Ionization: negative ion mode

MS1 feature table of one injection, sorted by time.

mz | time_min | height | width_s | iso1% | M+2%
325.179 | 16.19 | 2.7e1 | 9 | - | -
197.853 | 16.19 | 1.2e1 | 5 | - | -
583.395 | 16.19 | 7.1e0 | 4 | - | -
1002.255 | 16.20 | 9.1e0 | 5 | - | -
120.900 | 16.20 | 9.1e0 | 7 | - | -
162.841 | 16.21 | 2.1e1 | 5 | - | -
917.635 | 16.21 | 7.1e0 | 4 | - | -
713.175 | 16.22 | 2.7e1 | 11 | - | -
118.903 | 16.22 | 1.6e1 | 5 | - | -
216.849 | 16.23 | 2.5e1 | 10 | - | -
102.937 | 16.23 | 2.4e1 | 9 | - | -
118.930 | 16.23 | 1.6e1 | 10 | - | -
236.821 | 16.24 | 1.8e1 | 7 | - | -
169.876 | 16.24 | 9.9e0 | 7 | - | -
178.847 | 16.24 | 9.2e0 | 5 | - | -
628.430 | 16.24 | 6.1e0 | 6 | - | -
481.324 | 16.24 | 2.1e1 | 5 | - | -
118.898 | 16.24 | 1.5e1 | 8 | - | -
714.201 | 16.24 | 1.4e1 | 4 | - | -
808.376 | 16.24 | 8.1e0 | 5 | - | -
293.183 | 16.25 | 3.2e1 | 10 | - | -
184.860 | 16.25 | 2.9e1 | 3 | - | -
453.315 | 16.25 | 8.9e0 | 5 | - | -
816.503 | 16.26 | 8.2e0 | 3 | - | -
815.482 | 16.27 | 2.0e1 | 6 | - | -
145.926 | 16.27 | 9.1e0 | 7 | - | -
272.788 | 16.27 | 8.6e0 | 4 | - | -
416.702 | 16.27 | 5.1e0 | 4 | - | -
102.953 | 16.28 | 9.6e0 | 5 | - | -
700.489 | 16.28 | 9.1e0 | 4 | - | -
208.825 | 16.29 | 1.1e1 | 8 | - | -
144.920 | 16.30 | 3.2e1 | 4 | - | -
325.189 | 16.30 | 2.1e1 | 4 | - | -
705.478 | 16.30 | 2.0e1 | 5 | - | -
706.468 | 16.30 | 1.1e1 | 3 | - | -
219.845 | 16.30 | 1.0e1 | 4 | - | -
459.319 | 16.30 | 1.5e1 | 3 | - | -
687.491 | 16.30 | 8.1e0 | 8 | - | -
926.226 | 16.31 | 2.5e1 | 5 | - | -
453.340 | 16.31 | 2.4e1 | 6 | - | -
723.551 | 16.33 | 8.1e0 | 4 | - | -
195.812 | 16.34 | 2.5e1 | 11 | - | -
120.902 | 16.34 | 6.1e0 | 6 | - | -
162.838 | 16.35 | 2.0e1 | 9 | - | -
707.459 | 16.35 | 1.4e1 | 5 | - | -
155.875 | 16.35 | 6.1e0 | 5 | - | -
691.513 | 16.36 | 1.5e1 | 8 | - | -
467.326 | 16.37 | 2.8e1 | 3 | - | -
236.814 | 16.37 | 1.6e1 | 5 | - | -
174.870 | 16.37 | 6.5e0 | 4 | - | -
451.327 | 16.38 | 2.3e1 | 7 | - | -
598.415 | 16.38 | 1.0e1 | 5 | - | -
263.164 | 16.39 | 2.9e1 | 23 | - | -
481.314 | 16.39 | 2.5e1 | 9 | - | -
144.926 | 16.40 | 3.5e1 | 3 | - | -
925.202 | 16.40 | 2.6e1 | 6 | - | -
182.988 | 16.40 | 1.6e1 | 4 | - | -
114.938 | 16.41 | 1.3e1 | 4 | - | -
682.484 | 16.41 | 1.0e1 | 4 | - | -
141.931 | 16.41 | 7.4e0 | 4 | - | -
901.661 | 16.41 | 3.0e1 | 8 | - | -
815.507 | 16.41 | 1.5e1 | 4 | - | -
699.501 | 16.41 | 1.1e1 | 3 | - | -
208.820 | 16.42 | 9.1e0 | 5 | - | -
645.508 | 16.44 | 5.9e0 | 3 | - | -
118.925 | 16.45 | 2.1e1 | 9 | - | -
425.348 | 16.45 | 1.9e1 | 3 | - | -
407.266 | 16.45 | 1.7e1 | 5 | - | -
709.492 | 16.45 | 1.1e1 | 2 | - | -
685.492 | 16.46 | 2.8e1 | 6 | - | -
424.334 | 16.46 | 1.2e1 | 4 | - | -
123.905 | 16.47 | 7.6e0 | 8 | - | -
902.657 | 16.48 | 2.1e1 | 7 | - | -
368.982 | 16.48 | 1.0e1 | 5 | - | -
406.268 | 16.49 | 3.5e1 | 15 | - | -
234.821 | 16.50 | 3.3e1 | 4 | - | -
197.808 | 16.50 | 3.3e1 | 12 | - | -
614.451 | 16.50 | 1.5e1 | 4 | - | -
132.988 | 16.50 | 5.5e0 | 5 | - | -
201.857 | 16.52 | 2.8e1 | 7 | - | -
741.423 | 16.52 | 7.7e0 | 5 | - | -
926.223 | 16.52 | 1.9e1 | 10 | - | -
759.618 | 16.52 | 1.2e1 | 8 | - | -
692.542 | 16.52 | 1.1e1 | 8 | - | -
145.923 | 16.52 | 7.1e0 | 7 | - | -
509.336 | 16.53 | 3.3e1 | 5 | - | -
234.818 | 16.53 | 2.8e1 | 4 | - | -
691.525 | 16.53 | 2.0e1 | 14 | - | -
806.631 | 16.54 | 1.8e1 | 4 | 72 | -
947.176 | 16.54 | 4.1e0 | 3 | - | -
222.844 | 16.55 | 9.6e0 | 5 | - | -
591.287 | 16.55 | 7.4e0 | 3 | - | -
684.508 | 16.56 | 2.9e1 | 3 | - | -
483.346 | 16.56 | 7.1e0 | 7 | - | -
711.492 | 16.57 | 2.7e1 | 3 | - | -
135.895 | 16.57 | 1.4e1 | 5 | - | -
682.518 | 16.59 | 1.5e1 | 6 | - | -
202.866 | 16.59 | 8.1e0 | 4 | - | -
714.468 | 16.60 | 2.1e1 | 6 | - | -
123.906 | 16.60 | 7.9e0 | 4 | - | -
183.856 | 16.60 | 7.1e0 | 4 | - | -
199.801 | 16.62 | 1.5e1 | 5 | - | -
925.217 | 16.63 | 3.4e1 | 11 | - | -
216.852 | 16.63 | 1.4e1 | 5 | - | -
406.273 | 16.64 | 2.7e1 | 3 | - | -
325.181 | 16.64 | 2.6e1 | 6 | - | -
806.624 | 16.64 | 2.4e1 | 4 | - | -
845.583 | 16.64 | 9.1e0 | 4 | - | -
791.209 | 16.64 | 9.1e0 | 4 | - | -
916.691 | 16.64 | 7.7e0 | 5 | - | -
573.424 | 16.65 | 2.6e1 | 10 | - | -
681.533 | 16.65 | 2.0e1 | 5 | - | -
407.268 | 16.65 | 1.2e1 | 4 | - | -
667.531 | 16.67 | 1.6e1 | 4 | - | -
145.921 | 16.67 | 1.0e1 | 5 | - | -
691.537 | 16.68 | 2.1e1 | 4 | - | -
160.914 | 16.68 | 1.0e1 | 2 | - | -
789.207 | 16.68 | 9.1e0 | 4 | - | -
264.151 | 16.68 | 5.1e0 | 4 | - | -
681.510 | 16.68 | 2.5e1 | 4 | - | -
195.810 | 16.68 | 2.1e1 | 4 | - | -
162.838 | 16.68 | 1.5e1 | 5 | - | -
218.824 | 16.69 | 2.8e1 | 8 | - | -
465.330 | 16.69 | 2.6e1 | 5 | - | -
197.811 | 16.69 | 1.9e1 | 5 | - | -
902.673 | 16.70 | 3.3e1 | 10 | - | -
182.987 | 16.70 | 1.4e1 | 6 | - | -
572.429 | 16.71 | 3.4e1 | 7 | - | -
685.499 | 16.71 | 1.5e1 | 4 | - | -
1119.840 | 16.71 | 8.1e0 | 6 | - | -
184.863 | 16.72 | 2.3e1 | 7 | - | -
135.892 | 16.72 | 1.7e1 | 5 | - | -
714.169 | 16.72 | 1.4e1 | 4 | - | -
132.992 | 16.72 | 8.1e0 | 6 | - | -
518.957 | 16.72 | 6.1e0 | 4 | - | -
137.891 | 16.73 | 5.6e0 | 6 | - | -
201.856 | 16.74 | 3.1e1 | 5 | - | -
256.098 | 16.74 | 1.0e1 | 6 | - | -
132.925 | 16.74 | 8.1e0 | 6 | - | -
406.276 | 16.74 | 2.7e1 | 7 | - | -
495.319 | 16.74 | 2.7e1 | 9 | - | -
423.323 | 16.74 | 2.5e1 | 5 | - | -
585.388 | 16.74 | 9.1e0 | 5 | - | -
790.194 | 16.74 | 8.1e0 | 4 | - | -
691.535 | 16.75 | 2.0e1 | 5 | - | -
710.547 | 16.76 | 1.9e1 | 3 | - | -
102.932 | 16.76 | 1.8e1 | 4 | - | -
759.615 | 16.76 | 1.2e1 | 5 | - | -
697.495 | 16.76 | 1.1e1 | 6 | - | -
493.362 | 16.76 | 9.1e0 | 5 | - | -
406.266 | 16.77 | 3.1e1 | 10 | - | -
713.173 | 16.78 | 3.5e1 | 5 | - | -
234.819 | 16.78 | 3.3e1 | 4 | - | -
713.486 | 16.78 | 2.7e1 | 4 | - | -
202.854 | 16.79 | 1.1e1 | 4 | - | -
902.688 | 16.79 | 2.2e1 | 5 | - | -
236.814 | 16.79 | 1.5e1 | 4 | - | -
132.870 | 16.79 | 8.1e0 | 4 | - | -
201.857 | 16.80 | 2.7e1 | 10 | - | -
493.379 | 16.80 | 1.2e1 | 4 | - | -
671.553 | 16.81 | 9.4e0 | 5 | - | -
457.292 | 16.81 | 8.1e0 | 5 | - | -
178.843 | 16.82 | 1.1e1 | 3 | - | -
926.229 | 16.84 | 2.1e1 | 13 | - | -
479.335 | 16.84 | 1.1e1 | 8 | - | -
452.323 | 16.85 | 3.0e1 | 15 | - | -
527.394 | 16.85 | 2.4e1 | 4 | - | -
453.325 | 16.85 | 1.6e1 | 4 | - | -
915.670 | 16.86 | 1.2e1 | 6 | - | -
102.933 | 16.86 | 1.1e1 | 3 | - | -
145.928 | 16.86 | 9.1e0 | 9 | - | -
523.346 | 16.88 | 1.2e1 | 6 | - | -
132.869 | 16.88 | 9.1e0 | 3 | - | -
805.207 | 16.88 | 6.1e0 | 5 | - | -
637.147 | 16.89 | 1.0e1 | 9 | - | -
789.188 | 16.89 | 8.1e0 | 5 | - | -
349.229 | 16.89 | 8.0e0 | 6 | - | -
753.570 | 16.89 | 5.1e0 | 4 | - | -
184.863 | 16.90 | 1.9e1 | 5 | - | -
114.937 | 16.90 | 1.2e1 | 5 | - | -
120.899 | 16.90 | 9.1e0 | 4 | - | -
795.549 | 16.90 | 5.1e0 | 3 | - | -
467.318 | 16.90 | 2.2e1 | 7 | - | -
495.332 | 16.90 | 1.9e1 | 4 | - | -
714.179 | 16.90 | 1.6e1 | 4 | - | -
114.933 | 16.90 | 1.1e1 | 5 | - | -
627.436 | 16.90 | 8.1e0 | 3 | - | -
218.827 | 16.91 | 3.4e1 | 7 | - | -
691.536 | 16.91 | 2.8e1 | 7 | - | -
713.185 | 16.91 | 2.1e1 | 5 | - | -
137.891 | 16.91 | 1.2e1 | 7 | - | -
443.326 | 16.91 | 4.1e0 | 6 | - | -
481.337 | 16.92 | 2.8e1 | 5 | - | -
465.333 | 16.93 | 3.3e1 | 4 | - | -
669.497 | 16.93 | 2.7e1 | 8 | - | -
102.934 | 16.94 | 1.3e1 | 4 | - | -
759.614 | 16.95 | 1.6e1 | 6 | - | -
692.529 | 16.95 | 1.3e1 | 3 | - | -
145.922 | 16.95 | 8.1e0 | 6 | - | -
479.355 | 16.95 | 6.6e0 | 4 | - | -
